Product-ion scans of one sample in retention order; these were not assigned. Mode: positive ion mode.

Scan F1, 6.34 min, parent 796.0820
184.073=100
623.501=9
624.506=6
747.494=10
748.494=10
784.583=70
785.586=64
786.572=6
790.574=7
796.074=11

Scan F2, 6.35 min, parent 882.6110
605.548=100
822.531=2
865.574=14

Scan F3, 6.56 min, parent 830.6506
184.074=44
185.081=4
219.176=8
220.182=4
647.490=6
647.509=4
743.550=8
743.580=12
757.494=3
771.475=10
771.504=5
772.582=100
810.601=6
813.560=15

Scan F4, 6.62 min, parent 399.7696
86.096=3
163.019=5
184.070=3
295.203=12
321.208=100
399.768=42

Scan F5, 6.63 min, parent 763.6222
125.000=3
184.073=100
185.076=49
186.078=38
187.080=6
761.157=5

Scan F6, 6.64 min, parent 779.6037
478.331=53
504.344=75
577.521=27
594.560=9
596.541=56
638.441=15
638.545=32
651.435=24
666.255=12
720.530=100
739.454=16
760.584=30
760.607=10
761.581=21

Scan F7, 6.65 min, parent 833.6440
184.073=35
466.278=2
492.284=3
609.507=1
649.519=1
650.515=7
732.542=1
734.591=1
760.584=21
773.494=1
774.499=7
774.526=4
798.605=2
833.648=100

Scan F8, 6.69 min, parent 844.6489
184.073=16
761.590=4
786.600=100
834.605=2
835.602=4
836.610=5
837.611=2

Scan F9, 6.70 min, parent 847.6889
184.073=11
760.582=100
788.606=2
789.607=11

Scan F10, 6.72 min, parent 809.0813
146.982=10
184.074=100
603.529=21
604.540=11
625.492=7
625.521=53
626.518=39
749.508=69
750.508=45
761.596=9
786.603=49
787.613=7
788.597=10
809.081=20

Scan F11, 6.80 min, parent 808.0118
184.074=40
185.078=4
603.533=4
625.516=12
749.505=19
786.597=67
787.600=100
788.603=41

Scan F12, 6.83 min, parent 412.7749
86.099=3
163.016=3
319.195=100
321.211=3
323.226=9
412.777=35

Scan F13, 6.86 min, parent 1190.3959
184.073=6
625.513=2
749.512=5
774.596=3
786.594=82
787.601=10
808.577=100
809.581=11

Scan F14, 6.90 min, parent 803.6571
184.073=29
185.077=2
413.268=3
720.597=2
743.576=3
744.590=5
745.592=64
785.652=1
796.583=1
803.658=100

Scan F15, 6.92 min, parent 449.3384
59.064=67
350.338=11
366.172=1
407.397=2
449.337=100

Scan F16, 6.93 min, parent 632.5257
121.101=2
163.148=2
243.210=4
261.222=8
263.241=2
335.259=27
337.274=59
339.288=2
505.438=2
597.482=74
615.497=62
632.521=100

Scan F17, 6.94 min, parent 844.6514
184.073=12
604.539=3
745.558=4
786.599=100

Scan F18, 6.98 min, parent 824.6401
184.073=100
185.077=7
528.346=3
651.537=8
652.536=11
653.535=3
765.506=3
768.590=12
775.520=11
776.529=12
777.528=7
812.614=57
813.612=95
814.620=47

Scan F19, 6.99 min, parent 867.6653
184.074=26
627.530=24
682.587=19
764.439=10
768.552=56
785.547=11
807.492=26
809.590=18
811.605=38
812.604=15
813.624=13
834.586=20
834.615=20
867.664=100

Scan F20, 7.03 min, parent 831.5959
184.073=12
562.333=3
563.326=3
591.529=2
603.534=2
629.555=2
648.573=2
732.549=2
744.578=2
744.605=2
772.559=2
772.604=2
773.623=31
831.596=100

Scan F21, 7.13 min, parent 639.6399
88.113=28
264.269=11
284.268=1
312.301=2
454.136=1
510.175=2
516.523=3
534.527=34
540.529=2
540.555=2
552.507=3
552.539=16
622.321=4
639.638=100

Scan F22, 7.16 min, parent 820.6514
184.073=34
679.566=2
761.536=10
762.600=100

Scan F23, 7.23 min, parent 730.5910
308.302=3
337.273=29
338.277=45
339.280=31
340.293=4
341.296=3
392.291=16
393.296=24
394.299=16
461.290=4
462.292=3
588.543=3
589.551=100
712.550=3

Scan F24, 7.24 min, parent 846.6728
184.074=15
788.615=100

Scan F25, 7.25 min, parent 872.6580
184.073=23
439.267=1
785.650=47
788.608=1
789.617=7
814.632=42
872.652=100

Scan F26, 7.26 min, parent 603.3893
88.114=100
279.110=11
547.240=16
585.581=16

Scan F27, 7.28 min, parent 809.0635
184.073=30
624.562=14
625.568=66
748.558=19
749.502=10
749.561=100
750.548=8
750.575=11
751.518=12
774.563=11
783.632=14
784.596=18
785.644=9
806.552=9

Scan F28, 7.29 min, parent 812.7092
125.000=5
184.073=100
185.076=37
627.533=3
794.659=17
810.071=8

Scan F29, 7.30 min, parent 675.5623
59.064=13
184.073=6
498.151=1
556.172=1
577.520=4
596.236=1
615.185=15
616.170=10
616.203=1
617.180=10
617.204=4
630.584=1
640.582=4
675.563=100

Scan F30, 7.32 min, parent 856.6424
184.073=13
219.175=1
738.606=1
739.624=3
757.639=1
796.636=2
797.508=2
798.631=50
856.640=100

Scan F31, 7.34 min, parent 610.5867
59.062=9
282.279=1
310.312=1
534.529=5
552.529=1
575.499=28
592.571=6
592.609=3
610.591=100

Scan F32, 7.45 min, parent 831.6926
184.073=63
771.609=4
772.620=4
773.643=100

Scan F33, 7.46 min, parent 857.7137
184.073=16
799.664=100
857.708=33

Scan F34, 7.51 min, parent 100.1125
53.042=3
55.058=100
83.088=75
100.115=76

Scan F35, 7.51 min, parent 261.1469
98.976=100
99.981=13
99.986=8
100.040=6
140.001=20
141.002=17
159.033=19
159.992=18
160.015=7
160.039=34
201.025=12
201.061=12
201.088=16
220.090=12

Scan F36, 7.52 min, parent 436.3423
113.129=2
127.088=1
149.024=59
167.035=9
261.144=2
279.156=7
279.171=3
335.217=2
353.227=4
391.284=67
436.338=100

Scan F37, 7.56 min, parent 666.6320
311.294=24
369.354=2
440.203=2
441.205=2
496.273=2
497.276=6
498.263=2
498.279=3
551.502=2
553.332=8
554.333=7
609.403=3
610.399=13
666.637=100

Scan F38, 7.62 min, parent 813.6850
86.098=1
125.000=3
184.072=37
184.855=1
184.961=2
185.167=1
612.600=1
736.595=1
795.670=10
811.083=4
813.678=100

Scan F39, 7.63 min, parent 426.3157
100.111=1
118.918=1
162.946=11
184.076=2
222.018=5
264.269=10
266.286=1
307.199=1
396.792=1
404.322=3
408.304=1
411.318=1
417.316=16
426.319=100

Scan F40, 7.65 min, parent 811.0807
146.981=3
184.074=15
605.606=7
626.560=3
626.589=17
627.584=77
750.567=9
750.590=6
750.614=3
751.577=100
752.584=15
752.602=3
786.586=2
787.666=17

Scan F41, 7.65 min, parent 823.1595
184.071=19
627.586=7
652.599=14
750.580=28
751.573=7
751.602=6
763.584=7
776.585=21
776.610=11
777.593=18
809.649=100
810.650=88
811.684=7
823.160=40

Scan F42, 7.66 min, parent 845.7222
184.073=17
787.668=100
845.716=19

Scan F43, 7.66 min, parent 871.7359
184.074=15
813.683=100
871.736=16

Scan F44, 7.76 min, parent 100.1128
53.040=3
53.047=2
55.058=100
58.068=3
83.088=77
100.114=81

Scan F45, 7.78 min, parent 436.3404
113.134=4
149.022=62
167.033=10
261.145=6
279.156=10
353.182=2
391.284=58
419.321=8
436.346=100

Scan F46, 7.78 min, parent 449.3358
59.063=63
350.336=11
410.329=1
418.826=2
419.316=13
419.360=2
449.337=100

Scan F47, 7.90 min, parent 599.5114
59.063=15
73.073=1
209.127=1
231.096=2
599.510=100

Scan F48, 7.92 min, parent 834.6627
184.073=100
185.076=11
651.529=4
693.613=8
775.524=6

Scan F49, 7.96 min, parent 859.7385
184.074=19
801.681=100

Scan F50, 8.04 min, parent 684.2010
147.066=2
207.031=2
221.083=4
266.998=2
281.048=3
341.020=14
355.071=8
400.983=2
429.087=24
594.153=1
616.182=3
638.141=2
638.166=2
684.201=100

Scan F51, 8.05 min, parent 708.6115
88.078=23
88.113=100
89.114=7
262.252=11
263.258=7
593.520=6
593.569=7
602.568=5
602.590=7
603.592=55
607.400=7
620.600=6
621.603=25
663.454=20

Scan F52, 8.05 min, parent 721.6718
100.113=66
101.115=13
102.129=14
262.253=16
263.257=17
580.538=22
585.589=6
586.582=8
602.585=14
603.591=25
604.592=100
606.552=21
621.604=14
622.606=44

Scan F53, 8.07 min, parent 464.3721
74.098=100
84.082=4
88.114=9
149.026=5
363.224=6
365.217=3
381.247=5
413.811=5
429.082=16
434.333=26
447.197=4
447.367=4
464.366=94

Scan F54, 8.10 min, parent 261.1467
71.954=15
98.976=100
99.981=36
114.060=12
140.004=40
141.009=21
141.042=26
159.034=7
159.997=16
160.034=22
200.063=8
201.056=49
219.126=4

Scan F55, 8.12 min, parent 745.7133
184.073=12
262.254=15
264.267=15
264.280=5
598.586=2
604.545=8
604.604=7
610.618=6
628.601=100
630.548=10
646.613=38
710.612=4
745.720=43

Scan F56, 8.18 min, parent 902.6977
184.074=11
719.625=1
815.698=21
843.613=4
844.677=2
867.706=1
902.696=100

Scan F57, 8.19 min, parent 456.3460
100.116=4
102.128=7
162.946=16
184.075=9
344.943=5
415.278=10
418.318=18
425.963=4
426.312=4
426.328=16
426.813=9
427.331=100
435.824=15
456.340=20

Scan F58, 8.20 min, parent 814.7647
184.073=20
185.075=2
424.488=100
796.683=2

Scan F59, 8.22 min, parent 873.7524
184.073=15
786.605=4
815.700=100
873.747=23

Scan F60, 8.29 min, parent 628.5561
100.113=4
262.254=1
264.268=1
327.251=2
355.285=16
383.314=20
411.346=18
439.381=6
467.408=13
495.441=4
523.472=11
551.499=1
593.546=2
628.551=100

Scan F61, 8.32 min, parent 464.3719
74.099=85
88.116=8
101.110=2
149.018=4
162.943=2
162.951=4
278.277=2
323.211=2
425.334=21
431.100=4
434.332=36
434.843=6
447.122=12
464.376=100

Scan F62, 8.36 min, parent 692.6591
59.063=8
280.265=2
307.188=4
369.351=13
577.520=58
593.587=5
616.578=3
630.626=4
657.580=4
674.651=7
675.524=11
675.570=4
675.594=3
692.661=100

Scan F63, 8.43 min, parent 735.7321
88.114=36
264.269=10
282.280=2
600.610=1
612.607=5
630.618=51
648.629=21
735.732=100

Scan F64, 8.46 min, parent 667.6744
236.237=17
254.246=4
264.269=6
339.286=20
340.296=24
342.307=4
367.323=23
368.327=33
604.604=82
622.615=35
632.570=100
649.628=16
650.590=13
667.671=15

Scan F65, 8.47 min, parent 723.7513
102.129=21
236.239=7
237.242=6
319.228=9
320.226=6
369.353=72
370.355=100
604.597=5
605.608=20
606.610=72
608.566=10
624.624=26
670.552=5
688.577=21

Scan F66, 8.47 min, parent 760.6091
184.073=100
185.078=5
281.051=8
282.047=3
283.048=4
341.015=4
369.338=11
392.295=5
416.032=3
431.085=4
504.104=3
505.104=5
619.603=5
743.633=3

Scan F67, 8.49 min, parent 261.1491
98.977=100
99.981=31
140.002=64
140.962=9
141.003=37
141.039=13
158.999=31
159.033=27
160.002=22
160.039=30
201.023=21
201.063=16
201.098=42
220.100=15

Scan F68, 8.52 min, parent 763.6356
59.062=31
88.117=14
184.074=57
282.284=30
335.218=15
616.177=100
622.608=27
630.616=17
646.608=27
646.640=40
658.637=15
664.638=15
703.552=25
746.509=28

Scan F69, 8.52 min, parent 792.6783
88.113=26
184.072=29
310.307=68
385.276=82
491.377=33
493.387=86
519.402=100
577.510=84
603.540=65
607.565=91
641.557=31
651.537=36
774.543=28
775.631=32

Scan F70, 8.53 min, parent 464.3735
74.098=68
88.117=9
100.116=2
102.128=3
294.185=2
343.003=3
343.017=3
363.208=2
405.301=4
431.084=5
434.342=3
447.114=5
447.360=3
464.376=100

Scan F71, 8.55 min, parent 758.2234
147.064=2
184.072=14
221.086=2
266.995=1
281.050=14
295.105=1
326.959=1
341.019=5
355.070=5
415.031=5
429.088=7
503.107=11
741.198=1
758.218=100

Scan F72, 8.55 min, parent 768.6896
88.114=11
184.074=7
282.276=5
310.310=3
341.309=3
389.303=4
579.536=5
627.531=20
653.539=4
669.666=3
686.608=3
706.615=3
751.518=3
768.683=100

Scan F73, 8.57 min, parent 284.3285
88.114=43
141.097=2
147.027=3
197.128=4
199.179=7
201.156=3
201.170=4
226.152=3
239.149=10
242.151=4
266.187=3
267.140=3
267.187=4
284.333=100

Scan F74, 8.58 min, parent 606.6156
215.141=1
266.283=20
284.296=2
340.357=9
343.217=1
399.232=1
549.364=1
588.603=18
604.680=2
606.617=100

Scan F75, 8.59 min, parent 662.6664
264.268=5
266.284=3
278.284=28
296.295=4
614.624=2
626.621=10
644.633=100

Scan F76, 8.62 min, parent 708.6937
59.062=6
88.115=4
264.263=4
495.263=7
551.321=6
593.560=7
593.595=6
607.392=9
645.628=10
663.445=8
663.470=6
691.467=4
691.655=8
708.698=100

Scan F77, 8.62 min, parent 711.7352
74.099=7
88.113=27
264.270=6
343.247=7
369.347=7
606.618=9
620.626=12
624.622=26
630.618=13
648.636=40
652.129=18
652.167=5
666.634=17
711.732=100

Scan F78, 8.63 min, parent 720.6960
59.064=7
88.114=2
317.208=5
335.220=3
369.353=31
579.541=25
601.599=2
605.549=27
618.611=2
619.618=16
621.631=3
633.635=2
703.562=6
720.700=100

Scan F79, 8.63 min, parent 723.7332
88.114=36
264.268=7
282.278=1
369.352=6
370.355=9
588.607=1
600.606=3
606.618=1
608.561=1
618.618=40
624.630=4
636.627=16
688.569=1
723.733=100

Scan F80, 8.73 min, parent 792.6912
88.077=9
88.113=100
114.092=7
184.076=18
308.293=17
334.310=6
361.261=5
369.344=14
387.295=9
424.157=7
607.563=57
651.503=7
651.545=5
775.648=4

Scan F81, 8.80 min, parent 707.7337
59.065=4
88.113=19
268.299=4
590.606=3
602.627=3
608.630=32
620.636=12
630.541=3
644.636=8
648.546=4
672.608=4
690.597=4
690.715=5
707.736=100

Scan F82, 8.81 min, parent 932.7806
184.074=2
277.216=2
491.371=3
533.420=2
601.519=1
603.536=15
613.485=7
615.495=23
617.511=4
773.629=17
879.748=6
897.750=27
929.799=1
932.780=100

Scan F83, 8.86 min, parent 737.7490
88.113=58
264.268=17
282.279=3
602.623=2
614.622=7
632.633=80
650.643=30
737.746=100

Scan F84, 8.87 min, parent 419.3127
71.088=11
85.106=7
88.114=13
100.111=2
121.027=4
127.148=29
149.023=73
186.996=10
275.169=9
336.181=13
336.213=3
340.934=20
359.181=7
419.311=100

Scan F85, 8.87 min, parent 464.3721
74.098=83
88.113=8
149.020=2
165.040=3
343.018=6
377.234=5
429.093=5
434.337=2
464.369=100

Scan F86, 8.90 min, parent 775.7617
184.070=6
264.268=13
290.280=3
445.200=11
616.180=17
617.182=11
658.647=100
673.632=6
674.632=17
676.649=26
715.432=6
715.460=22
757.540=6
775.764=38

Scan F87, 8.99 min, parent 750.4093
88.113=2
617.179=8
709.380=100
750.406=16

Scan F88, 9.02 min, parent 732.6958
88.113=14
120.994=1
184.073=6
373.271=1
383.329=2
435.381=1
463.305=2
547.338=2
646.644=1
674.636=6
697.599=1
714.635=1
715.585=8
732.698=100

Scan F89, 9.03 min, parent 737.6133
59.063=4
88.114=3
179.000=2
431.280=2
432.284=3
579.532=8
619.513=1
632.634=4
646.643=2
650.647=2
684.568=2
702.577=10
720.581=1
737.615=100

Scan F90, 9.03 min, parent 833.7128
184.073=11
185.077=1
650.517=1
650.579=1
773.405=1
773.424=1
773.605=2
774.571=2
815.658=1
833.719=100

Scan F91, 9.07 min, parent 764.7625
88.113=3
102.128=3
264.269=12
265.272=7
579.535=20
617.178=12
618.173=3
629.645=7
646.648=15
647.652=100
664.660=4
665.663=31
764.766=33

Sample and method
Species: Homo sapiens
Treatment: peak exercise
Material: plasma
Method: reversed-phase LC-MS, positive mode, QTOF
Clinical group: scleroderma, high risk, normal pulmonary pressures
Project: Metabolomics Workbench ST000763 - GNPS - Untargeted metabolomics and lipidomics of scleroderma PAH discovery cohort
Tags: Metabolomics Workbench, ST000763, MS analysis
